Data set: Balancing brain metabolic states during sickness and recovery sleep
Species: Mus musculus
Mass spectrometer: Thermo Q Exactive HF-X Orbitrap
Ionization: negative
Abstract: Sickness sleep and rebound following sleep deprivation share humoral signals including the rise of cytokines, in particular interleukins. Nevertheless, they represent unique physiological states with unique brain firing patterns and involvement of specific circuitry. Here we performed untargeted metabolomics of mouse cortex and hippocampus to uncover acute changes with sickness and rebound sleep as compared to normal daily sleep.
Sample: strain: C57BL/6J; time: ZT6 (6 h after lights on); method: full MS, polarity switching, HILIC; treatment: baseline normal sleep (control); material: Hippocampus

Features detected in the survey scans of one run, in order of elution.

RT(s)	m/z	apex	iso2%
803	156.930	4.0e5	-
803	174.973	3.6e5	-
804	176.961	2.3e6	-
806	94.990	3.9e6	-
806	138.020	3.7e6	-
807	219.175	3.8e6	-
807	171.103	3.3e5	-
808	93.034	4.1e6	-
808	129.092	2.4e6	-
808	179.056	1.3e6	-
809	157.123	4.7e6	-
809	863.884	3.5e5	-
811	84.009	1.8e6	-
811	174.952	1.5e6	-
811	145.098	8.6e5	-
811	775.902	3.2e5	-
812	129.092	2.5e6	-
813	138.020	3.7e6	-
813	94.990	3.2e6	-
814	176.961	2.2e6	-
814	112.052	2.1e6	-
814	174.976	1.1e6	-
815	174.938	1.2e6	-
815	179.056	1.1e6	-
816	118.942	1.0e6	-
817	73.029	1.9e6	-
817	166.994	1.2e6	-
817	158.925	1.2e6	-
817	156.942	3.9e5	-
817	350.908	3.5e5	-
818	94.990	3.8e6	-
818	96.970	2.6e6	-
818	174.952	1.4e6	-
820	138.020	3.8e6	-
820	87.045	3.2e6	-
820	176.961	2.0e6	-
821	93.034	4.4e6	-
822	78.959	4.6e6	-
822	512.832	6.3e5	-
823	94.990	3.2e6	-
823	414.855	1.2e6	-
823	478.790	6.4e5	-
824	238.886	7.4e5	-
824	238.884	6.8e5	-
824	238.899	5.9e5	-
824	238.921	5.6e5	-
825	115.076	4.7e6	-
825	121.029	4.2e6	-
825	219.175	3.8e6	-
825	174.975	1.1e6	-
825	92.022	3.7e5	-
825	165.019	3.3e5	-
825	238.901	3.2e5	-
826	87.045	3.0e6	-
826	209.893	4.1e5	-
826	238.897	4.0e5	-
826	238.863	3.2e5	-
826	132.270	3.1e5	-
827	398.824	3.6e6	-
827	134.047	1.4e6	-
827	198.908	7.6e5	-
829	89.024	9.3e5	-
830	78.959	4.6e6	-
830	143.108	3.2e6	-
830	174.953	1.4e6	-
830	516.804	3.3e5	-
831	157.123	4.7e6	-
831	494.822	2.2e6	-
831	73.029	2.1e6	-
831	670.787	1.2e6	-
831	174.938	1.1e6	-
832	93.001	1.0e6	-
832	174.962	7.8e5	-
833	143.108	3.3e6	-
833	87.045	3.2e6	-
834	121.029	4.7e6	-
834	138.020	3.7e6	-
834	129.092	2.8e6	-
834	176.961	2.3e6	-
834	112.052	2.1e6	-
834	171.139	1.7e6	-
834	183.113	1.5e6	-
834	156.950	3.2e5	-
835	174.952	1.4e6	-
835	166.994	1.3e6	-
835	156.930	3.6e5	-
835	525.033	3.1e5	-
836	173.104	2.8e6	-
836	84.009	1.7e6	-
838	101.061	4.3e6	-
838	219.175	3.9e6	-
838	183.113	1.9e6	-
838	89.024	1.0e6	-
838	158.127	5.7e5	-
838	700.997	3.3e5	-
839	93.034	4.2e6	-
839	143.108	3.3e6	-
840	96.970	2.7e6	-
840	112.052	2.1e6	-
840	131.083	4.6e5	-
